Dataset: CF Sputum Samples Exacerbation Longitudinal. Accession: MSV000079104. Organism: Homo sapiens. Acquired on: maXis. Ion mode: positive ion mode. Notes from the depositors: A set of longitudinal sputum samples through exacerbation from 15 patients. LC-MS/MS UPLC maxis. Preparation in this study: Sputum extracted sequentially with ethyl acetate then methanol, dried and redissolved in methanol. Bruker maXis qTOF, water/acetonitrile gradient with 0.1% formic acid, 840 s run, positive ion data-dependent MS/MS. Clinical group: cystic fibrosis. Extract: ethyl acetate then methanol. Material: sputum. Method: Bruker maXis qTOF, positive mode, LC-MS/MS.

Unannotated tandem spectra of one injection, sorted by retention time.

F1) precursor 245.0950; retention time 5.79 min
mass_to_charge = np.array([107.0847,110.9752,123.0396,135.0813,140.9877,143.0006,147.0403,155.0038,209.0480,233.0496])
i = np.array([849,185,166,1000,442,188,159,183,203,166])

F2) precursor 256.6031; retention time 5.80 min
mass_to_charge = np.array([98.9760,107.0854,110.9763,128.9864,135.0807,159.0002,169.0515,178.0596,185.0151,252.9506])
i = np.array([451,512,203,192,1000,219,192,188,211,213])

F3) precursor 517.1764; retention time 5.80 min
mass_to_charge = np.array([104.1065,146.9839,184.0732,234.0510,247.0574,251.0603,266.0222,382.0809,437.1922,517.1747])
i = np.array([430,281,437,141,203,145,194,317,143,1000])

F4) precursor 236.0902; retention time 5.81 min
mass_to_charge = np.array([98.9770,107.0851,110.9765,112.9912,114.0404,128.9926,135.0803,136.9901,145.0163,200.9494])
i = np.array([302,1000,460,367,284,275,589,383,327,376])

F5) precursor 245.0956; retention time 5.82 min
mass_to_charge = np.array([98.9752,107.0863,110.9748,128.9859,135.0804,140.9856,143.0022,155.0019,172.0649,185.0168])
i = np.array([197,604,260,127,1000,379,126,138,139,129])

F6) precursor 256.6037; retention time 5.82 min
mass_to_charge = np.array([107.0865,135.0813,136.9915,140.9848,155.0041,156.0434,158.9284,160.0538,169.0535,234.9424])
i = np.array([511,1000,221,295,199,326,321,252,233,270])

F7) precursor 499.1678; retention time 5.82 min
mass_to_charge = np.array([98.9761,185.0141,215.0419,233.0484,251.0582,277.0738,307.0848,319.0890,437.1985,453.1609])
i = np.array([499,501,958,863,668,611,635,960,799,1000])

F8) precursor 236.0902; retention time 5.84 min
mass_to_charge = np.array([96.0208,98.9739,107.0852,116.0173,128.9896,135.0803,140.9868,143.0387,163.0599,217.9359])
i = np.array([213,364,595,216,251,1000,260,364,225,231])

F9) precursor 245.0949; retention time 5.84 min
mass_to_charge = np.array([98.9748,107.0860,110.9764,124.9951,128.9887,135.0808,140.9874,155.0021,156.0404,169.0553])
i = np.array([206,926,374,206,185,1000,165,186,215,184])

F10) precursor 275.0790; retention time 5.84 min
mass_to_charge = np.array([97.9927,98.9762,107.0880,108.0891,135.0816,156.0481,160.0455,169.0519,178.0560,185.0125])
i = np.array([244,274,383,253,1000,274,300,462,421,268])

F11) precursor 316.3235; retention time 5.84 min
mass_to_charge = np.array([106.0862,107.0857,135.0793,140.9234,148.0179,158.9298,168.9833,192.0228,261.9142,316.3189])
i = np.array([1000,519,392,273,273,242,292,254,277,838])

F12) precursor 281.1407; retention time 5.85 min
mass_to_charge = np.array([106.0726,107.0855,128.9880,135.0807,136.9306,170.9630,173.9451,211.0866,254.8857,264.2663])
i = np.array([511,926,386,1000,477,358,386,489,364,352])

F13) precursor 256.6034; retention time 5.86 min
mass_to_charge = np.array([98.9752,107.0872,135.0797,136.0818,140.9863,156.0456,158.9988,209.0494,216.9316,234.9468])
i = np.array([342,358,1000,292,451,397,252,270,261,265])

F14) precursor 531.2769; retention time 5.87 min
mass_to_charge = np.array([107.0835,119.0855,120.0889,133.0624,135.0773,263.1321,264.1233,343.4050,346.4063,437.1982])
i = np.array([111,1000,124,167,143,140,164,97,135,153])

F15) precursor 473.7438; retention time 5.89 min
mass_to_charge = np.array([104.1059,266.7418,266.7646,267.1407,276.1424,339.6690,340.1753,378.8857,406.7113,407.7095])
i = np.array([303,406,233,294,348,1000,543,236,364,243])

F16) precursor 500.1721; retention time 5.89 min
mass_to_charge = np.array([110.9769,124.9908,185.0135,221.0363,233.0472,251.0642,337.0976,438.1939,453.1568,471.1689])
i = np.array([691,562,940,609,609,614,1000,979,755,815])

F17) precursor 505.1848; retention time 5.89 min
mass_to_charge = np.array([146.9809,189.0067,299.2626,352.8675,359.2544,437.1993,438.1993,445.2386,446.2488,481.9655])
i = np.array([367,393,311,292,311,1000,479,311,277,270])

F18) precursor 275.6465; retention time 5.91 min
mass_to_charge = np.array([112.9904,118.0044,123.0292,134.9424,135.0796,160.0421,169.0526,204.9327,212.9436,216.9444])
i = np.array([905,638,614,653,921,622,929,851,1000,811])

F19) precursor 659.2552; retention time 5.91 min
mass_to_charge = np.array([437.1986,472.0164,479.1080,479.1933,480.1928,497.2028,498.2026,499.2012,513.8829,659.2536])
i = np.array([53,67,54,774,287,1000,279,78,54,52])

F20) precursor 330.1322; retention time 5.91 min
mass_to_charge = np.array([93.0717,131.0909,136.9328,175.1520,203.1786,210.9695,219.0690,228.9818,276.0463,316.9930])
i = np.array([949,588,934,544,868,949,566,1000,559,699])

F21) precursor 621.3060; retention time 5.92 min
mass_to_charge = np.array([98.9868,123.0808,155.0119,203.1807,269.2286,287.2394,337.2830,361.2752,362.2808,619.2952])
i = np.array([162,146,211,308,310,187,196,1000,233,143])

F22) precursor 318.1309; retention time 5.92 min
mass_to_charge = np.array([102.0932,135.0847,148.0494,152.9519,195.0157,239.0926,278.9092,298.3134,316.2273,316.3228])
i = np.array([90,89,89,97,91,88,93,138,99,1000])

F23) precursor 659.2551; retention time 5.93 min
mass_to_charge = np.array([199.1113,437.1964,460.8242,479.1906,480.2012,481.1908,497.1992,498.2054,499.2051,501.1857])
i = np.array([73,241,78,1000,194,158,554,315,96,101])

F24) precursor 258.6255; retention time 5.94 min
mass_to_charge = np.array([128.9923,135.0809,154.9397,200.9284,210.9739,211.0866,218.9344,236.9483,247.1325,254.9609])
i = np.array([304,648,360,988,401,381,607,1000,332,546])

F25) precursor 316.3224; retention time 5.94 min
mass_to_charge = np.array([106.0870,169.9419,173.0983,194.9156,215.8875,222.9448,265.1644,286.8974,298.3114,316.3219])
i = np.array([988,574,444,407,414,395,444,407,871,1000])

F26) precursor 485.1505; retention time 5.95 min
mass_to_charge = np.array([119.0844,175.0466,184.0748,185.0141,217.0236,294.9135,455.1876,473.1974,474.1999,485.1495])
i = np.array([880,701,462,462,473,565,723,641,886,1000])

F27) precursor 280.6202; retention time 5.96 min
mass_to_charge = np.array([135.0805,136.9314,154.9413,161.9993,192.9596,195.0434,210.9665,230.9297,251.9109,269.9367])
i = np.array([294,1000,577,201,434,209,701,214,195,236])

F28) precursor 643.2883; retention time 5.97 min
mass_to_charge = np.array([119.0872,140.0223,175.0440,233.0778,242.1458,437.1943,463.2315,527.1777,532.8269,643.2896])
i = np.array([596,329,601,1000,319,455,319,338,324,366])

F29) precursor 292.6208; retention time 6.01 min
mass_to_charge = np.array([125.0005,136.9306,158.9312,162.9470,184.0731,240.0365,240.1015,249.1852,258.0410,269.9204])
i = np.array([357,319,291,504,919,316,1000,604,274,341])

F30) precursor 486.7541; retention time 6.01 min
mass_to_charge = np.array([104.1079,184.0723,280.1480,324.9863,371.8949,375.0024,391.8956,407.3594,419.7028,437.2598])
i = np.array([713,343,1000,354,359,448,409,326,326,337])

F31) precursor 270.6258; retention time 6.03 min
mass_to_charge = np.array([108.0914,118.9222,136.9333,154.9406,174.9450,192.9583,202.9007,210.9681,228.9784,236.2973])
i = np.array([221,436,1000,471,330,808,224,660,497,231])

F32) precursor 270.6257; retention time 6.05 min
mass_to_charge = np.array([105.0319,107.0851,112.9899,118.9175,135.0819,136.9306,172.9508,192.9588,251.9078,263.0566])
i = np.array([413,615,553,782,1000,989,480,575,592,609])

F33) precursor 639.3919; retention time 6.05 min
mass_to_charge = np.array([233.0777,280.1584,300.1052,331.1896,331.2398,332.1958,339.2951,437.2048,520.9814,580.3558])
i = np.array([80,47,44,1000,56,201,121,61,48,48])

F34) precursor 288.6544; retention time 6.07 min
mass_to_charge = np.array([104.1098,136.9321,162.9497,184.0742,192.9622,196.9305,198.9681,209.0530,233.0895,256.0049])
i = np.array([681,498,610,1000,634,512,498,596,517,559])

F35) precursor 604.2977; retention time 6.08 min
mass_to_charge = np.array([104.1073,282.0436,443.1924,455.1881,483.2573,499.2213,502.2614,558.2922,560.2953,604.2898])
i = np.array([1000,163,196,110,164,138,389,664,123,213])

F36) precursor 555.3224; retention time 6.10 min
mass_to_charge = np.array([177.0306,233.0959,289.1569,290.1606,303.9721,307.1711,360.1111,464.8145,511.1346,531.5781])
i = np.array([69,184,1000,233,58,150,53,53,56,74])

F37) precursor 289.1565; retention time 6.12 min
mass_to_charge = np.array([104.1077,118.9225,125.0007,136.9320,162.9446,180.9600,184.0731,198.9680,210.9722,218.9659])
i = np.array([416,424,723,922,545,498,1000,433,446,355])

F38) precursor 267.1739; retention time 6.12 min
mass_to_charge = np.array([98.9850,99.9863,133.0707,134.0307,134.9447,180.9490,194.9128,221.9297,239.9519,240.9549])
i = np.array([1000,232,300,289,218,218,218,275,275,243])

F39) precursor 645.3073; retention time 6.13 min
mass_to_charge = np.array([91.0590,188.0993,203.0522,265.0085,339.2938,455.2699,465.2385,506.8556,567.2744,645.3109])
i = np.array([276,343,312,300,260,273,348,236,218,1000])

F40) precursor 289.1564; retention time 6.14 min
mass_to_charge = np.array([112.9912,118.9191,136.9308,154.9479,163.0319,164.9408,192.9523,211.9687,227.9110,267.9132])
i = np.array([381,551,1000,483,420,386,545,398,477,381])

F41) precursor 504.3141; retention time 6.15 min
mass_to_charge = np.array([95.0831,184.0725,292.9031,307.1030,363.2934,364.2870,373.7971,453.1365,461.2472,492.7914])
i = np.array([265,393,282,273,1000,432,265,308,291,291])

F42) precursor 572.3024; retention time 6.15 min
mass_to_charge = np.array([107.0876,160.1202,184.0759,185.0852,185.9899,195.0010,350.8730,387.2893,483.2507,507.5100])
i = np.array([99,96,1000,100,93,102,94,121,401,115])

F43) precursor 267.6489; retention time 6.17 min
mass_to_charge = np.array([104.1048,124.9996,136.9298,154.9413,162.9480,184.0734,192.9558,198.9672,211.0982,240.0986])
i = np.array([356,787,346,278,304,1000,340,463,414,311])

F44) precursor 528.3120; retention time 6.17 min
mass_to_charge = np.array([104.1073,108.0640,122.1038,184.0750,339.2947,340.2957,341.3015,357.1526,471.2483,475.2180])
i = np.array([807,322,432,1000,500,924,511,413,428,708])

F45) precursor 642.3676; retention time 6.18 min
mass_to_charge = np.array([188.0939,206.1000,294.0747,339.2926,494.1752,499.2046,518.3665,540.3116,558.3215,606.3406])
i = np.array([869,443,475,1000,344,492,415,404,541,372])

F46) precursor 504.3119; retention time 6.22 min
mass_to_charge = np.array([98.9814,101.0582,120.9642,151.1481,289.2530,332.2998,339.2889,340.2898,363.2905,459.2492])
i = np.array([381,400,456,350,363,344,534,387,1000,291])

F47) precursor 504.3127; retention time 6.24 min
mass_to_charge = np.array([104.1097,109.0997,120.9661,164.0096,194.9996,339.2916,340.2941,341.3034,364.3118,459.2473])
i = np.array([141,93,441,250,142,1000,230,114,97,273])

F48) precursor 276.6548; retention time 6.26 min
mass_to_charge = np.array([104.1095,112.9947,134.9439,180.9550,181.0281,184.0740,192.9560,230.9334,230.9648,254.9951])
i = np.array([659,530,410,498,498,1000,415,498,475,438])

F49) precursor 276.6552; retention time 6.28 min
mass_to_charge = np.array([99.9847,112.9906,136.9298,166.0626,184.0741,192.9558,195.9088,212.9520,228.9729,259.1580])
i = np.array([453,958,519,425,1000,509,358,514,382,363])

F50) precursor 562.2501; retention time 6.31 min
mass_to_charge = np.array([104.1064,146.9834,184.0769,457.2040,457.7154,458.2099,475.2188,476.2202,493.2312,494.2327])
i = np.array([146,119,81,450,85,148,1000,335,78,85])

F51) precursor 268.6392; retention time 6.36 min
mass_to_charge = np.array([118.9202,136.9312,149.0391,154.9406,192.9579,200.9014,209.0070,215.9899,221.9178,254.9429])
i = np.array([352,1000,326,373,326,342,342,368,347,368])

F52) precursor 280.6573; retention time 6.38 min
mass_to_charge = np.array([104.1059,118.9225,136.9322,152.0376,181.0244,184.0740,192.9575,202.9546,210.9684,228.9834])
i = np.array([279,333,1000,209,190,420,434,187,624,263])

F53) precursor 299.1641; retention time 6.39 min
mass_to_charge = np.array([104.1086,112.9920,124.9972,131.0033,136.9319,162.9471,180.9580,181.0244,184.0740,194.9110])
i = np.array([529,723,381,291,389,222,238,299,1000,452])

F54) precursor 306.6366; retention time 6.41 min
mass_to_charge = np.array([97.1042,104.1074,141.0392,172.9553,184.0756,192.9624,210.9664,240.0968,244.1443,252.9671])
i = np.array([459,1000,424,401,541,762,506,576,453,395])

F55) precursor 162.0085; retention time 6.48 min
mass_to_charge = np.array([100.9542,115.9680,124.9751,128.0643,134.0975,134.9460,135.1027,136.1147,146.0858,148.0736])
i = np.array([483,568,373,449,449,1000,780,449,432,365])

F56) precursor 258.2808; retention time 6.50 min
mass_to_charge = np.array([118.9250,136.9301,176.9529,180.9104,194.9115,200.9255,216.9334,218.9379,236.9509,254.9603])
i = np.array([346,521,322,318,422,460,299,479,1000,716])

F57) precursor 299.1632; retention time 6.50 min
mass_to_charge = np.array([112.9922,118.9239,125.0010,136.9306,158.9299,162.9470,172.9552,194.9082,195.9144,200.8732])
i = np.array([601,546,754,601,564,1000,577,546,460,607])

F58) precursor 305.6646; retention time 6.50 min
mass_to_charge = np.array([104.1058,112.9922,136.9342,158.0417,184.0752,224.1045,239.9396,240.1020,269.9236,270.9218])
i = np.array([626,300,373,363,1000,323,273,363,337,283])

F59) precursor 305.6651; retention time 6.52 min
mass_to_charge = np.array([104.1066,154.9446,184.0769,185.0845,210.9765,230.0341,231.8912,254.9993,272.1221,281.9434])
i = np.array([592,434,1000,505,500,347,367,347,413,388])

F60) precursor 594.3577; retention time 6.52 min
mass_to_charge = np.array([104.1053,184.0759,315.0852,459.8421,514.2485,535.2874,536.2766,537.2881,592.4225,594.3540])
i = np.array([988,277,277,302,293,1000,298,285,471,517])

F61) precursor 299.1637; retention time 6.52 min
mass_to_charge = np.array([111.0113,112.9905,136.9294,158.0693,191.9181,203.9141,212.9180,266.9011,270.9251,278.9073])
i = np.array([401,656,688,427,408,446,1000,408,420,414])

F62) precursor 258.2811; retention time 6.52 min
mass_to_charge = np.array([136.9323,180.9303,194.0746,198.9197,200.9246,200.9522,218.9394,234.9408,236.9517,252.9589])
i = np.array([551,383,495,500,479,357,627,1000,638,434])

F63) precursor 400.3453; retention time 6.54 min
mass_to_charge = np.array([144.1023,166.1366,199.1085,239.2434,304.3157,313.2262,322.9373,325.8730,329.8896,373.3048])
i = np.array([691,456,456,671,470,483,450,456,1000,584])

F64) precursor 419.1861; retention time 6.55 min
mass_to_charge = np.array([133.1222,203.1162,250.2616,297.0515,337.2151,338.9350,348.9817,367.0061,389.0994,396.8438])
i = np.array([975,1000,792,719,866,719,853,817,731,719])

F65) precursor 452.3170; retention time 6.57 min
mass_to_charge = np.array([155.0147,198.9794,209.0444,280.2999,298.3117,345.8435,350.0942,366.8765,370.8799,402.8730])
i = np.array([279,279,296,1000,606,381,327,274,296,279])

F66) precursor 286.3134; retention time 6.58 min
mass_to_charge = np.array([118.9250,121.0144,122.0203,136.9327,137.0101,216.9227,218.9011,225.9065,230.9375,260.9148])
i = np.array([774,1000,518,547,854,745,569,591,503,489])

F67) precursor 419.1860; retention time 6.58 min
mass_to_charge = np.array([193.0363,219.0042,248.1472,261.0935,273.9055,297.9096,335.8585,358.8772,377.8985,419.1826])
i = np.array([163,184,175,153,170,206,153,158,172,1000])

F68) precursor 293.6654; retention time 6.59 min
mass_to_charge = np.array([112.0159,112.9934,136.9331,139.0312,140.0341,180.9583,184.0740,185.9139,220.9050,224.8925])
i = np.array([282,336,359,286,244,469,1000,324,256,252])

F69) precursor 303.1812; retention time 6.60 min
mass_to_charge = np.array([121.0137,137.0101,138.0081,153.0078,203.0908,212.2358,230.9315,237.1030,257.9068,264.8955])
i = np.array([965,1000,396,595,496,470,306,491,341,384])

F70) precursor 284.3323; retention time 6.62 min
mass_to_charge = np.array([136.9304,166.0802,174.9492,224.9015,231.9003,238.9264,253.8985,280.9384,282.2676,284.3309])
i = np.array([522,242,343,346,256,242,228,239,253,1000])

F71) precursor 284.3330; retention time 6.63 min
mass_to_charge = np.array([105.0707,118.9233,132.0474,136.9323,154.9442,185.9004,222.0127,262.9195,269.9175,284.3338])
i = np.array([192,440,219,461,487,207,192,236,195,1000])

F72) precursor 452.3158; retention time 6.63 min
mass_to_charge = np.array([125.0040,155.0090,159.1169,280.3029,302.9355,337.2188,347.8450,388.1813,397.8792,418.8348])
i = np.array([157,124,130,1000,120,128,151,126,122,126])

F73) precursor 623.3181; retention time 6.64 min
mass_to_charge = np.array([176.9953,265.0073,283.0193,341.3121,371.1814,443.2626,462.2789,510.2711,534.9607,623.3201])
i = np.array([196,282,778,660,190,473,179,228,193,1000])

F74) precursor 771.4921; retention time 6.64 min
mass_to_charge = np.array([184.0743,276.9861,285.0934,375.9203,480.2500,539.3611,619.4246,659.0094,768.5765,771.4952])
i = np.array([1000,57,59,53,53,58,55,56,52,390])

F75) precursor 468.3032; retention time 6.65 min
mass_to_charge = np.array([166.0853,254.0603,280.2317,335.8497,338.9020,373.9357,388.9106,389.9203,429.9701,468.3041])
i = np.array([317,507,377,352,392,317,362,317,317,1000])

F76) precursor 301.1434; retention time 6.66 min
mass_to_charge = np.array([118.9218,123.0469,136.9299,154.9407,163.9582,212.9282,221.9297,230.9315,255.1305,263.8859])
i = np.array([347,255,1000,713,279,299,295,426,259,323])

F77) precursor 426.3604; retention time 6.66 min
mass_to_charge = np.array([123.1131,144.1014,288.8931,303.1781,309.2833,321.3977,348.9222,351.8690,359.8770,385.3788])
i = np.array([573,918,627,618,1000,818,691,664,673,636])

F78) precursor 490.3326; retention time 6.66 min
mass_to_charge = np.array([110.1010,205.0097,220.9346,318.3192,319.3244,336.3271,365.1470,383.1472,401.1697,419.1789])
i = np.array([288,304,332,1000,352,480,880,368,360,668])

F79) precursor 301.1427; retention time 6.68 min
mass_to_charge = np.array([120.9235,130.0266,136.9339,142.9078,185.9139,194.9130,230.9269,242.9206,254.9429,292.8985])
i = np.array([218,248,1000,218,232,218,312,225,242,228])

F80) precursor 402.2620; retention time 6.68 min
mass_to_charge = np.array([239.9982,246.0948,273.1046,301.1439,321.0446,338.9167,342.8939,370.9245,381.1281,402.2606])
i = np.array([352,364,551,523,386,477,369,523,545,1000])

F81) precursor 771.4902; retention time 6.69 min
mass_to_charge = np.array([133.0877,161.0887,164.0135,184.0753,216.1274,218.9188,269.9171,604.8204,612.7459,771.4940])
i = np.array([101,127,114,1000,99,112,109,127,107,658])

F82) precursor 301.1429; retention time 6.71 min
mass_to_charge = np.array([136.9336,170.0587,176.9344,210.9684,212.9151,212.9645,239.1295,254.9525,270.9186,282.9167])
i = np.array([1000,268,264,429,433,264,343,287,295,299])

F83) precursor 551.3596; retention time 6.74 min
mass_to_charge = np.array([208.0006,217.1086,238.0351,341.3112,342.3080,382.2985,383.3109,461.2688,462.2670,551.3589])
i = np.array([77,52,72,70,52,56,52,89,144,1000])

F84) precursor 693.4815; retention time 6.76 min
mass_to_charge = np.array([191.0891,226.9476,441.9081,506.7660,544.2855,544.7546,626.7421,630.7543,649.4648,693.4775])
i = np.array([173,170,181,153,184,153,181,164,153,1000])

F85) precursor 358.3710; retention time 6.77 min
mass_to_charge = np.array([102.0920,106.0863,198.2277,296.3369,308.9158,314.3389,340.3602,341.3626,342.3719,358.3710])
i = np.array([45,107,21,26,21,32,276,79,22,1000])

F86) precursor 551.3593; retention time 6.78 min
mass_to_charge = np.array([130.1333,184.0759,227.1305,259.1163,341.3066,420.8125,445.5344,460.4995,522.5407,551.3591])
i = np.array([33,35,35,31,87,35,35,31,37,1000])

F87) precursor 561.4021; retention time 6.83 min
mass_to_charge = np.array([194.9990,269.2146,270.3188,271.3207,446.8461,456.8297,457.1956,477.2342,488.2822,561.4026])
i = np.array([131,131,342,200,127,140,156,196,137,1000])

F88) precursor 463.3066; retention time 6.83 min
mass_to_charge = np.array([162.9455,199.0917,269.0252,309.8680,337.8916,373.3125,397.3475,399.8706,413.8359,463.3069])
i = np.array([91,85,101,87,105,121,92,92,91,1000])

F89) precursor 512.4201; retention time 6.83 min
mass_to_charge = np.array([133.0871,193.0640,315.1962,336.8648,372.0868,417.7683,440.8261,441.7952,448.1680,476.8411])
i = np.array([846,396,1000,409,416,497,490,436,456,443])

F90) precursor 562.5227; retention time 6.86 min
mass_to_charge = np.array([172.9595,220.9430,270.3179,271.3205,272.3267,295.0106,420.9064,433.1371,456.9063,520.1368])
i = np.array([43,44,1000,378,45,41,45,47,43,47])

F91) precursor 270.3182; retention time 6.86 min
mass_to_charge = np.array([110.0697,136.9335,148.0107,167.0408,171.9220,174.9018,193.1165,212.9238,236.9739,251.9078])
i = np.array([480,618,512,569,521,537,480,1000,496,504])

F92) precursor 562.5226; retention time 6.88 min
mass_to_charge = np.array([104.1059,270.3192,271.3109,288.9284,354.9000,367.2426,383.6812,388.8953,501.1252,502.1253])
i = np.array([255,1000,292,306,292,296,259,320,509,259])

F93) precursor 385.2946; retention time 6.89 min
mass_to_charge = np.array([116.0666,166.9277,188.9054,239.9334,285.1721,303.1949,323.0410,327.8989,328.8743,385.2939])
i = np.array([84,99,88,96,189,134,92,102,102,1000])

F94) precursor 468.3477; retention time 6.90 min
mass_to_charge = np.array([294.3173,295.3181,304.9062,308.8318,312.3287,312.3533,410.8344,425.3031,428.8442,443.2144])
i = np.array([1000,516,345,387,531,443,433,356,402,366])

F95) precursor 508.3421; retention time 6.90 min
mass_to_charge = np.array([204.9783,268.0892,344.1098,369.8253,370.8897,383.1551,433.2014,460.2348,505.3793,508.3447])
i = np.array([534,585,610,585,831,610,1000,534,771,644])

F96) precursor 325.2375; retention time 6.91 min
mass_to_charge = np.array([160.9220,165.0252,200.9437,213.9357,216.9327,231.8943,236.8973,244.9348,268.9175,280.1384])
i = np.array([958,958,944,972,861,931,889,931,1000,875])

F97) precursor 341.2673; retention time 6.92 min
mass_to_charge = np.array([153.9553,158.9312,192.9561,218.0128,243.8645,258.9306,299.8950,303.1815,306.9182,325.0796])
i = np.array([653,484,476,564,1000,541,468,460,532,541])

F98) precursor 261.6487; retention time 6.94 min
mass_to_charge = np.array([136.9310,162.9354,180.9268,197.0163,200.9257,210.9739,218.9383,219.9455,224.1112,236.9499])
i = np.array([1000,817,482,467,817,474,686,518,467,1000])

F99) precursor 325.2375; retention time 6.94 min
mass_to_charge = np.array([139.0373,151.0478,162.9506,184.2062,186.2222,187.2254,225.1642,280.9409,290.9093,301.9042])
i = np.array([139,116,114,310,1000,178,128,283,144,119])

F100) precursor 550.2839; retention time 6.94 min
mass_to_charge = np.array([173.1297,184.0748,443.2229,461.2339,462.2455,479.2479,480.2442,504.2783,505.2766,522.2980])
i = np.array([168,469,306,595,225,642,184,1000,175,209])
